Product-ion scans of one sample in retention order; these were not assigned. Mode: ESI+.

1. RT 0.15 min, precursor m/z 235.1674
[
    217.1464	1000
    179.0250	364
    193.0591	283
    164.9680	203
    190.9969	202
    165.9719	201
    175.2215	197
    191.9409	189
    218.0524	183
    163.1227	157
]

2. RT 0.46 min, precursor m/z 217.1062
[
    199.0593	1000
    173.0163	842
    155.0021	809
    175.9519	215
    157.1628	205
    128.9860	205
    188.9968	67
    115.0892	65
    147.0486	61
    161.0910	57
]

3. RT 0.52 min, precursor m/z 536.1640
[
    281.0504	1000
    299.0612	590
    415.0355	394
    149.0446	356
    147.0650	185
    341.0167	133
    221.0839	123
    344.9746	110
    326.9647	107
    223.0623	77
]

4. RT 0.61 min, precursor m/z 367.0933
[
    309.0161	1000
    340.1543	469
    349.0211	455
    322.7784	127
    350.2260	102
    308.1307	100
    138.9933	96
    275.2163	84
    184.8586	84
    193.1152	71
]

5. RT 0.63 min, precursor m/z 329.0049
[
    252.9107	1000
    250.9497	498
    311.2793	251
    174.8805	120
    269.2659	92
    287.2373	85
    255.1462	71
    176.9856	54
    243.8790	43
    311.9336	34
]

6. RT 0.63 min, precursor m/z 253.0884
[
    235.1027	1000
    192.9973	202
    207.2334	198
    174.9464	198
    210.9601	182
    217.0729	156
    194.9781	118
    97.0812	94
    235.9985	86
    197.2126	80
]

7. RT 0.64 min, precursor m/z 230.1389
[
    230.1398	1000
    95.9079	17
    176.8411	15
    138.0278	15
    174.8766	14
]

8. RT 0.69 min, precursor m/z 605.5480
[
    265.2506	1000
    587.1126	745
    561.1313	635
    588.0221	632
    546.1812	540
    545.1574	445
    561.8013	440
    135.0671	408
    521.0712	407
    542.9066	372
]

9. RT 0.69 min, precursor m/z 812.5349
[
    627.7440	1000
    725.6909	177
    207.9389	152
    803.5353	94
    605.6838	62
    714.8031	61
    770.4473	55
    793.9066	52
    727.0319	49
    651.0136	45
]

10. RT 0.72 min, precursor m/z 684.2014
[
    429.1039	1000
    355.0618	223
    341.1363	137
    665.7108	124
    602.7800	95
    666.5380	88
    640.8417	70
    599.0385	61
    649.1357	46
    674.4669	44
]

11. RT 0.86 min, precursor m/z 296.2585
[
    279.2502	1000
    278.3130	254
    261.2059	222
    253.0063	57
    237.1511	45
    198.1965	42
    255.2343	42
    207.1767	36
    260.1974	34
    165.0981	26
]

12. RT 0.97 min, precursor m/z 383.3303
[
    365.0727	1000
    322.9591	613
    327.1389	333
    365.9312	210
    340.9034	169
    339.9437	163
    247.2476	131
    324.0776	124
    326.0795	123
    298.9163	103
]

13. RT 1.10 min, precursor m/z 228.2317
[
    210.0269	1000
    211.0987	721
    193.2167	435
    175.2099	205
    127.0451	179
    158.1889	172
    185.0309	162
    192.1371	145
    168.1422	142
    200.0249	140
]

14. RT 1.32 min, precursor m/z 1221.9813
[
    847.3014	1000
    1159.2749	770
    1203.4821	628
    1156.6569	618
    1142.2118	397
    1161.7621	397
    1189.0385	114
]

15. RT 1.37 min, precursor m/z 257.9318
[
    241.1974	1000
    239.8962	901
    217.0215	793
    199.1946	433
    197.1263	419
    116.0992	187
    182.2267	165
    157.1491	134
    188.2013	116
    215.9630	113
]

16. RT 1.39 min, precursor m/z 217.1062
[
    155.0024	1000
    173.0567	685
    199.0247	654
    175.9610	360
    157.0876	212
    158.0480	126
    111.0759	95
    135.0370	67
    159.1354	66
    200.0196	58
]

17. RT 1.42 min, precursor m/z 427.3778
[
    269.1306	1000
    287.2327	278
    315.2973	198
    185.0496	191
    409.1526	139
    128.9881	137
    111.0229	106
    366.8181	71
    409.9800	69
    297.3063	69
]

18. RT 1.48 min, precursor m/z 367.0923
[
    309.0240	1000
    340.1005	388
    349.1788	185
    307.0538	141
    350.0895	86
    165.1657	74
    323.0416	73
    310.0054	60
    265.0597	50
    204.1514	43
]

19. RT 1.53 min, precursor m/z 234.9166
[
    217.2486	1000
    191.0841	265
    175.0622	233
    189.0455	195
    128.9021	187
    133.1308	173
    135.1082	152
    151.1305	118
    97.1026	106
    85.1068	93
]

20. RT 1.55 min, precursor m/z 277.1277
[
    259.2191	1000
    203.1228	450
    231.2034	401
    235.0570	290
    241.0428	195
    235.8732	182
    236.8252	152
    163.0005	127
    142.9397	127
    217.0994	120
]

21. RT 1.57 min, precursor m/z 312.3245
[
    294.2234	1000
    295.2794	588
    253.2401	271
    213.1932	242
    267.2393	178
    226.9018	155
    284.2418	150
    271.2058	133
    266.0021	112
    240.0074	89
]

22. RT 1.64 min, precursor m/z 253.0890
[
    235.2293	1000
    217.0865	218
    174.9601	189
    211.0756	187
    195.0006	147
    196.1224	141
    123.0506	104
    59.0710	97
    176.9277	94
    193.0339	94
]

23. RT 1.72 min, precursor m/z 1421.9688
[
    1323.9781	1000
    1381.3302	537
    1178.7172	487
]

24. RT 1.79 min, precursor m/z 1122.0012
[
    1104.6072	1000
    909.9412	910
    1086.5916	752
    1078.5433	665
    1036.5903	409
    920.6769	407
    1060.7471	359
    1021.6626	320
    959.2617	311
    789.7927	191
]

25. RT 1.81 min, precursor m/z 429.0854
[
    341.0063	1000
    318.9622	464
    411.1640	223
    359.0500	187
    385.0315	132
    209.2226	72
    342.0048	58
    400.0301	52
    346.9073	50
    343.0384	45
]

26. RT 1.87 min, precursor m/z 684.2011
[
    429.1928	1000
    666.9198	268
    341.0782	261
    355.0663	80
    662.2421	75
    639.8332	70
    549.1116	65
    665.8704	53
    445.3978	51
    193.1790	49
]

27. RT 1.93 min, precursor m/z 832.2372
[
    354.9866	1000
    341.1847	173
    745.6133	168
    280.9750	167
    747.0579	135
    266.9924	112
    711.0456	111
    814.8387	107
    298.9616	104
    808.2645	95
]

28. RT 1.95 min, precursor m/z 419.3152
[
    401.0648	1000
    275.1075	573
    293.2455	501
    127.0752	358
    358.8709	273
    85.0849	263
    402.0569	235
    359.9652	177
    381.1562	164
    233.0995	158
]

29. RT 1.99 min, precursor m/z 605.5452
[
    265.2885	1000
    587.1112	766
    588.2401	606
    593.8347	402
    531.4557	312
    519.9904	282
    600.1922	270
    169.1683	249
    456.1573	247
    485.2493	245
]

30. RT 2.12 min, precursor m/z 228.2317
[
    193.1111	1000
    210.1287	870
    211.1470	863
    191.7970	310
    185.9969	219
    114.0004	203
    86.1235	196
    110.1031	181
    112.0115	157
    100.0187	156
]

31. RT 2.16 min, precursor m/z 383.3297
[
    365.2053	1000
    339.2639	253
    322.9247	233
    366.2130	231
    327.1309	173
    356.8662	159
    325.0969	141
    225.1945	136
    347.1086	115
    339.9844	98
]

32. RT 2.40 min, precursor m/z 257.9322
[
    241.0984	1000
    240.2467	722
    216.9090	537
    198.2252	227
    199.8926	223
    212.1844	151
    239.1839	134
    140.9822	122
    235.1191	91
    241.9207	86
]

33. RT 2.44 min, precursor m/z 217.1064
[
    173.0562	1000
    155.0682	832
    199.1500	704
    176.0265	379
    194.0885	92
    129.0459	74
    157.0441	67
    132.9769	65
    110.9836	48
    82.9781	33
]

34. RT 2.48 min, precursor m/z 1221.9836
[
    1201.1813	1000
    1204.7700	266
    1164.2426	260
    1091.7380	210
    1137.0194	202
    1118.3448	155
    1198.5039	135
]

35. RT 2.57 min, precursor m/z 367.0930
[
    309.0788	1000
    340.1343	417
    349.2603	385
    269.1285	72
    331.3802	62
    253.1866	62
    251.9512	53
    235.9784	50
    249.0531	47
    308.1997	42
]

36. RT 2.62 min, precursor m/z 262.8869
[
    164.9202	1000
    142.9384	462
    262.8876	93
]

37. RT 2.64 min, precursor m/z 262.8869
[
    245.1647	1000
    164.8947	762
    244.1638	139
    222.0467	133
    203.1184	112
    163.1316	92
    221.1236	79
    155.1842	79
    175.1136	68
    143.1127	63
]

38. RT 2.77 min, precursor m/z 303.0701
[
    126.9778	1000
    285.1517	215
    286.2184	165
    182.1294	127
    257.2065	66
    267.1875	36
    215.1321	29
    247.2254	29
    259.2283	26
    243.1653	20
]

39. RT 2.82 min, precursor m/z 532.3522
[
    375.1715	1000
    431.2336	874
    487.2966	333
    532.3544	56
    319.1086	39
]

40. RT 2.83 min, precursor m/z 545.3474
[
    527.5066	1000
    536.6056	210
    528.3547	201
    510.4142	123
    500.6618	105
    509.0483	84
    526.5552	80
    482.5213	64
    313.2998	63
    528.9971	62
]

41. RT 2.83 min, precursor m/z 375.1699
[
    263.0464	1000
    319.1088	929
    375.1717	243
]

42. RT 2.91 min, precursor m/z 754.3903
[
    268.0751	1000
    737.5240	395
    736.6757	182
    719.5465	110
    392.3046	73
    613.7144	33
    393.3300	24
]

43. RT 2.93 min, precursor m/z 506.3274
[
    377.1775	1000
    376.1749	680
    433.2401	604
    432.2363	181
    375.1725	142
    489.3017	127
    321.1147	80
    320.1128	73
    133.0856	35
    263.0292	23
]

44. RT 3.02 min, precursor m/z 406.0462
[
    406.0475	1000
    304.1650	198
    322.1754	151
    376.0369	86
    358.0266	46
    375.0360	39
    220.1079	34
    357.0261	20
    292.2013	12
    388.0382	6
]

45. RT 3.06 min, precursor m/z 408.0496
[
    305.1833	1000
    399.0915	483
    304.1500	415
    390.2855	359
    391.2992	254
    306.2432	226
    389.2495	203
    399.8609	124
    363.3373	58
    373.3417	45
]

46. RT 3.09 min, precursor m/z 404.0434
[
    386.2760	1000
    347.2630	619
    387.2364	538
    385.1825	396
    369.3400	276
    348.1836	261
    368.2904	223
    271.2498	219
    343.2928	210
    359.2977	180
]

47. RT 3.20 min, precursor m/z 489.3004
[
    433.3149	1000
    432.3429	325
    377.2241	137
    376.2370	91
    480.9510	75
    471.4102	63
    431.3705	26
    472.4662	21
]

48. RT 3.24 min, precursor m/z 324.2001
[
    159.9562	1000
    242.0379	606
    176.0383	489
    243.0883	370
    306.2438	305
    193.1198	215
    307.2150	138
    251.1444	136
    160.9560	123
    265.1906	117
]

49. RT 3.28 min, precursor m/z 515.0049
[
    186.9953	1000
    268.9985	625
    104.9921	347
]

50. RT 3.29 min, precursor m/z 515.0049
[
    433.0457	1000
    351.0570	139
    431.9552	105
    269.0080	67
]

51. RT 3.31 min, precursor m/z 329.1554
[
    255.1108	1000
    197.0287	329
    195.0550	310
    136.9578	256
    183.0177	199
    181.0159	167
    122.9544	135
    246.9285	87
    253.0129	68
    269.1355	45
]

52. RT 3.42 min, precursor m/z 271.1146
[
    128.9534	1000
    197.0781	771
    271.1140	483
    123.0412	282
    140.1432	181
    183.0628	118
    214.0057	100
    139.0720	94
    137.0570	93
    192.1092	83
]

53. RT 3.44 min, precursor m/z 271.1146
[
    197.0837	1000
    137.0720	311
    253.2299	213
    123.0476	179
    140.1741	137
    225.1976	135
    183.1254	108
    254.1468	95
    213.2141	89
    197.9671	88
]

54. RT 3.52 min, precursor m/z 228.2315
[
    193.2156	1000
    170.1712	899
    116.1031	762
    154.0378	670
    192.2257	584
    169.1490	528
    109.0935	474
    97.0168	336
    151.0854	328
    185.1153	266
]

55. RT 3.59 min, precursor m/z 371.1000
[
    285.0091	1000
    355.0688	947
    266.9986	771
    281.0494	110
    329.8379	76
    149.0443	69
    195.0359	55
    347.8508	48
    299.0602	46
    339.0355	35
]

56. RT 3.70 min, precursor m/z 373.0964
[
    357.0669	1000
    287.0070	393
    268.9955	227
    214.1042	127
    133.0858	124
    295.1599	113
    266.9976	104
    186.9110	73
    100.9089	62
    186.8996	56
]

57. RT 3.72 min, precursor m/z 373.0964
[
    357.0838	1000
    356.3189	208
    355.2812	105
    326.2177	105
    172.0406	78
    295.2724	65
    173.0709	56
    308.2214	52
    171.1534	49
    214.0556	44
]

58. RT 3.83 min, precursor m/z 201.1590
[
    74.0004	1000
    138.0272	630
    171.0381	487
    156.0562	455
    168.0826	295
    183.0430	262
    123.1170	161
    101.9995	140
    184.0844	136
    173.0733	110
]

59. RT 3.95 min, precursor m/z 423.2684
[
    405.2743	1000
    415.0603	667
    365.2688	454
    347.3498	282
    223.1111	270
    363.1895	247
    406.1189	233
    283.1933	209
    345.3420	183
    335.1658	140
]

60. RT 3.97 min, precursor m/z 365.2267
[
    174.1104	1000
    347.2351	924
    307.2314	431
    305.2795	262
    235.1392	232
    321.1120	174
    291.2867	171
    232.2308	162
    160.9660	149
    265.2528	137
]

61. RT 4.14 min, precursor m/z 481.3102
[
    472.9866	1000
    464.5037	332
    405.2502	101
    423.4081	89
    387.2734	86
    463.4925	75
    369.2689	70
    157.0340	46
    353.2751	24
    123.0352	21
]

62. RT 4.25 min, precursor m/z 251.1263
[
    233.1168	1000
    205.1220	612
    251.1254	577
    149.0594	354
    193.0833	122
    123.0802	86
    191.1427	28
    233.1499	28
    167.1064	25
    187.1475	23
]

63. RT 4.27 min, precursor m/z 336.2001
[
    204.1245	1000
    115.0761	310
    135.8191	183
    171.1572	175
    165.0347	166
    236.9552	159
    265.2991	157
    194.0067	151
]

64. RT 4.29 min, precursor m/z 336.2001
[
    319.2946	1000
    318.1396	880
    301.2359	311
    204.2440	227
    278.2938	214
    234.2100	172
    291.3588	165
    279.1463	160
    243.2662	147
    263.2980	140
]

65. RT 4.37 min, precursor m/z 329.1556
[
    255.1213	1000
    197.0721	494
    137.0057	251
    183.0525	246
    195.1164	232
    181.0777	187
    122.9840	147
    269.2040	143
    139.0403	74
    253.0422	67
]

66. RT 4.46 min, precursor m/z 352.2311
[
    289.0770	1000
    334.2373	780
    112.9612	489
    96.9850	402
    101.0089	363
    99.0266	191
    123.0426	185
    110.9791	179
    295.2064	175
    335.2202	169
]

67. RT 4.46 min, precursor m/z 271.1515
[
    271.1508	1000
    197.1145	185
    139.0728	107
    183.0623	70
    138.0649	30
    181.0836	20
    123.0415	15
    155.0674	14
    170.0448	12
    197.0798	10
]

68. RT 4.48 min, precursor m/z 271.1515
[
    139.0117	1000
    197.1042	871
    253.1833	375
    183.0834	292
    239.1886	197
    113.0274	180
    225.2385	162
    254.1750	143
    138.0788	121
    211.1733	102
]

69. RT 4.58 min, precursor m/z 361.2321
[
    343.1737	1000
    316.1937	585
    344.2822	307
    199.0542	223
    298.2842	201
    296.1066	200
    329.1736	175
    272.3092	170
    269.1060	159
    303.1573	156
]

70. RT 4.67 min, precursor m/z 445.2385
[
    371.2657	1000
    429.1280	730
    195.0732	604
    253.1621	587
    313.2286	534
    385.3184	429
    311.1977	376
    181.0417	282
    255.2619	125
    239.1620	121
]

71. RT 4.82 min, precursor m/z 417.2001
[
    329.2356	1000
    399.2045	913
    400.2440	438
    332.1847	268
    255.1311	247
    367.0872	210
    224.9938	205
    332.9441	191
    175.9202	185
    285.1261	182
]

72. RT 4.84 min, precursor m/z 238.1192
[
    156.0799	1000
    180.0251	316
    221.1022	112
    220.0854	95
    98.0278	27
]

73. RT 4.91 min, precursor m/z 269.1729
[
    269.1715	1000
    209.1533	284
    165.1635	245
    251.1632	173
    233.1532	116
    163.1481	104
    123.1165	102
    205.1583	88
    195.0993	87
    128.9532	85
]

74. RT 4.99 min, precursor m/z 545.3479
[
    536.5938	1000
    527.3268	939
    528.4012	759
    485.2372	494
    471.4957	386
    487.4581	352
    237.1986	331
    439.7507	273
    425.2387	260
    343.3674	251
]

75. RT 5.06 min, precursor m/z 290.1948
[
    273.1844	1000
    255.1736	136
    128.9532	136
    245.1896	88
    170.1173	63
    161.0954	57
    237.1624	41
    227.1780	39
    175.1105	38
    169.0852	38
]

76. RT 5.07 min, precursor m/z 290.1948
[
    273.2119	1000
    272.2160	189
    171.0924	174
    255.2512	149
    245.0685	65
    169.1477	62
    170.0986	52
    237.2315	43
    209.1883	37
    227.2118	34
]

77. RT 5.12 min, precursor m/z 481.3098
[
    405.2716	1000
    423.2729	836
    387.1719	284
    215.0746	183
    156.9836	176
    463.2274	116
    122.9862	112
    369.1024	111
    273.1440	88
    181.0584	85
]

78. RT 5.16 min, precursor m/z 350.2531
[
    292.2039	1000
    332.2124	780
    333.3177	331
    305.2361	223
    293.1676	210
    290.2493	136
    276.1682	133
    318.2911	105
    194.1339	100
    168.0145	85
]

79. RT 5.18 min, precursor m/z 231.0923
[
    214.2220	1000
    175.0337	764
    203.1839	670
    213.1600	544
    171.1481	364
    185.1119	333
    189.2199	221
    173.1140	194
    133.1071	164
    96.0914	121
]

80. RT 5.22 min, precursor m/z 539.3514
[
    463.2813	1000
    214.9988	734
    445.2702	662
    481.2334	458
    181.0774	332
    123.0350	231
    411.2666	155
    521.2878	150
    522.2112	137
    462.6529	123
]

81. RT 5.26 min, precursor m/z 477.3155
[
    419.2967	1000
    459.4217	958
    383.2803	906
    378.2307	588
    460.3586	553
    401.3106	471
    251.2105	390
    365.2986	353
    458.6662	343
    417.1848	305
]

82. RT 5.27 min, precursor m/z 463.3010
[
    171.1485	1000
    172.1530	408
    128.9531	219
    308.3597	101
    346.2226	79
    264.9860	74
    273.1132	74
    116.1532	71
    335.8413	71
    149.0861	70
]

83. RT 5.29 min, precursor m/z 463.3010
[
    446.2124	1000
    171.1131	394
    405.3173	394
    445.3046	308
    172.1533	190
    369.3862	147
    387.4109	131
    404.4794	89
    400.4252	87
    403.2572	74
]

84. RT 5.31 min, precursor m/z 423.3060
[
    347.1593	1000
    378.2725	895
    365.2278	704
    405.2529	407
    406.3237	174
    363.2443	172
    213.0273	97
    215.0937	86
    329.3018	79
    379.1495	68
]

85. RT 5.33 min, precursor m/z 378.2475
[
    292.1749	1000
    360.3127	943
    361.2982	196
    333.2300	76
    343.1663	69
    322.1511	57
    99.1191	49
    320.2502	45
    332.4088	43
    334.2562	42
]

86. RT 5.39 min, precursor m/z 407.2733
[
    305.1679	1000
    323.1791	636
    304.1656	295
    128.9537	269
    322.1769	249
    155.9983	121
    173.0792	118
    116.1060	116
    221.1100	109
    169.0373	108
]

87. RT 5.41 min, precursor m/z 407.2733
[
    305.1437	1000
    389.2751	640
    304.2310	392
    349.2182	254
    362.2169	215
    390.3537	200
    347.2292	167
    292.2278	126
    372.2251	102
    267.1015	77
]

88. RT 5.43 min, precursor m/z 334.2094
[
    316.2167	1000
    251.2008	149
    260.1957	142
    317.2794	75
    113.0429	57
    275.1880	47
    276.2220	41
    293.2974	40
    250.1179	39
    289.2494	38
]

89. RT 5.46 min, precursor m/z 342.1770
[
    324.1755	1000
    325.2260	712
    279.2614	683
    297.1735	459
    282.2722	336
    327.2795	242
    296.3174	222
    306.3365	193
    310.3428	182
    258.1646	176
]

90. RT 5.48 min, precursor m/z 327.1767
[
    253.1115	1000
    195.0657	852
    251.0129	837
    309.2495	756
    267.1412	580
    235.1265	444
    177.0695	267
    221.0239	228
    239.2693	221
    295.1664	193
]

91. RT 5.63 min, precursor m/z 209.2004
[
    191.0452	1000
    149.0004	379
    122.9893	269
    163.1666	137
    135.1161	119
    113.0068	106
    151.0471	96
    173.1165	95
    181.1846	72
    167.1463	63
]

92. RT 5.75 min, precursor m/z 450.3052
[
    392.3140	1000
    433.2906	202
    432.3867	165
    441.6519	133
    391.3345	123
    374.2819	106
    390.3104	90
    394.1024	84
    292.2283	78
    365.3364	74
]

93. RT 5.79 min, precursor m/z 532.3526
[
    375.1718	1000
    431.2339	854
    487.2974	353
    128.9531	67
    532.3502	66
    291.0794	62
    274.3228	61
    113.9560	53
    126.9601	53
    108.0478	50
]

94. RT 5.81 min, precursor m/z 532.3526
[
    487.3422	1000
    431.2798	292
    514.4451	122
    515.4393	94
    488.4278	27
    457.2223	27
    473.2155	27
    447.2669	23
    498.3755	22
]

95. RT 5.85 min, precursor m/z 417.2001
[
    381.1348	1000
    400.3315	837
    399.4504	834
    359.2857	673
    332.2663	502
    329.1574	438
    385.2668	431
    382.3531	419
    305.1679	414
    357.2308	403
]

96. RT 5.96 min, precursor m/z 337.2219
[
    320.2007	1000
    319.2200	622
    279.2018	238
    277.2316	223
    292.2974	168
    263.2541	106
    305.3089	100
    301.1912	79
    221.1259	68
    137.0442	60
]

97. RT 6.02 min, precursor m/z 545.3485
[
    429.3397	1000
    471.3284	635
    527.5590	622
    353.3358	608
    295.1208	595
    485.4166	551
    413.4020	550
    411.4446	332
    425.3195	326
    237.1239	320
]

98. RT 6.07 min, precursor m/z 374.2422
[
    319.0810	1000
    291.1547	318
    356.2510	308
    357.2445	197
    318.1967	79
    292.1677	79
    290.3157	62
    311.2371	53
    263.0430	49
    329.1987	43
]

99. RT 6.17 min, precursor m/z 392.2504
[
    292.2013	1000
    308.2155	438
    307.2120	271
    374.2630	222
    290.2050	187
    289.2020	110
    373.2576	60
]

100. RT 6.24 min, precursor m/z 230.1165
[
    213.2294	1000
    212.2430	910
    195.2428	424
    188.1917	194
    174.1700	146
    202.1442	130
    184.1234	96
    175.1729	85
    193.2182	81
    201.1777	75
]

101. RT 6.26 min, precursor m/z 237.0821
[
    219.0844	1000
    194.9811	488
    115.0083	160
    179.0235	75
    176.9982	36
    163.0117	32
    201.0943	29
    123.0334	22
    191.2190	22
]

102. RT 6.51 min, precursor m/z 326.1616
[
    308.2236	1000
    309.1876	793
    243.1530	468
    219.0865	227
    298.2188	165
    290.2892	144
    291.2681	141
    266.2012	130
    252.0674	116
    307.3144	115
]

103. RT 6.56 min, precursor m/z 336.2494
[
    318.2429	1000
    252.2159	444
    319.2452	172
    163.0717	112
    83.1026	111
    181.0842	74
    234.0562	71
    150.9625	62
    169.1971	60
    278.1805	58
]

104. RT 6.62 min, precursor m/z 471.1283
[
    411.3224	1000
    453.3882	976
    385.2133	637
    195.0009	630
    454.3227	602
    413.2814	427
    397.3029	425
    339.2757	398
    452.6739	369
    427.1143	247
]

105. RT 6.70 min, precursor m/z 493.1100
[
    475.4597	1000
    433.2276	649
    393.3950	465
    392.3910	416
    476.3224	389
    435.2930	384
    474.4977	295
    380.3878	292
    449.0791	226
    407.9769	218
]

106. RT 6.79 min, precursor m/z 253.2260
[
    235.1119	1000
    217.1205	224
    225.1512	159
    195.0685	154
    193.0346	104
    207.1742	104
    211.0050	87
    123.0762	71
    236.2093	71
    197.0156	70
]

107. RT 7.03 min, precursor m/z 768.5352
[
    465.2366	1000
    670.4708	833
    463.2169	388
    485.2003	363
    135.0819	285
    759.1925	224
    100.9868	220
    103.8663	217
    737.7078	216
    245.2602	212
]

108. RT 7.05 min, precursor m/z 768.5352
[
    465.3182	1000
    670.5919	979
    768.5292	510
    393.3422	501
    750.5148	297
    485.2652	278
    751.6322	247
    709.3656	226
    627.5265	194
    463.3845	177
]

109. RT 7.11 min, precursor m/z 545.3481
[
    485.3619	1000
    376.2669	966
    528.3225	816
    527.3842	696
    170.0910	620
    487.2709	558
    353.2310	533
    429.2964	519
    471.3597	431
    457.4672	304
]

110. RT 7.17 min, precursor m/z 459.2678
[
    403.3167	1000
    441.2281	532
    377.4347	249
    309.3086	223
    442.0995	141
    401.3298	137
    310.3616	113
    399.2165	99
    373.1659	96
    427.3198	82
]

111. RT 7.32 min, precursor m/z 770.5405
[
    753.6173	1000
    685.1051	844
    531.4328	544
    563.3393	527
    465.3297	501
    696.0172	398
    727.3845	393
    487.4117	390
    726.4900	387
    395.2852	369
]

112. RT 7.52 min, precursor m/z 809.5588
[
    434.2417	1000
    779.2678	264
    432.4157	174
    433.3191	170
    723.7347	169
    791.7133	150
    207.9655	138
    712.6977	138
    752.2281	134
    376.2627	127
]

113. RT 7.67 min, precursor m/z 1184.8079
[
    1098.7795	1000
    737.1811	730
    1170.2046	720
    1167.5804	682
    1141.0236	496
    899.6210	427
    1150.5193	415
    1127.9556	413
    920.5893	372
    830.2524	366
]

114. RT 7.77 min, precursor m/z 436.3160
[
    377.2751	1000
    376.3451	348
    418.2264	337
    419.2341	318
    378.2730	303
    209.0955	87
    394.4370	76
    324.7068	64
    379.3214	42
    335.4107	40
]

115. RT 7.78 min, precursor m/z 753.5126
[
    377.2617	1000
    376.2588	568
    378.2648	562
    223.7755	25
    366.4245	23
    252.8135	23
    179.8070	22
    633.2037	22
]

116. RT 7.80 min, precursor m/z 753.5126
[
    377.2377	1000
    376.2267	597
    378.2551	572
]

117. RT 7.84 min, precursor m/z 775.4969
[
    399.2711	1000
    398.2547	605
    400.2747	602
]

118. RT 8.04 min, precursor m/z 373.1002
[
    357.1711	1000
    355.3476	858
    356.3008	377
    313.2447	358
    317.0107	265
    283.2514	257
    337.3325	211
    345.2495	202
    315.2810	190
    331.8080	151
]

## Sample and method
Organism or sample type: Homo sapiens
MS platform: LTQ Orbitrap Velos
Run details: material: Calu-3 2B4 cells; time: 12 hours; treatment: mock infection; method: lipidomics, positive mode
Study: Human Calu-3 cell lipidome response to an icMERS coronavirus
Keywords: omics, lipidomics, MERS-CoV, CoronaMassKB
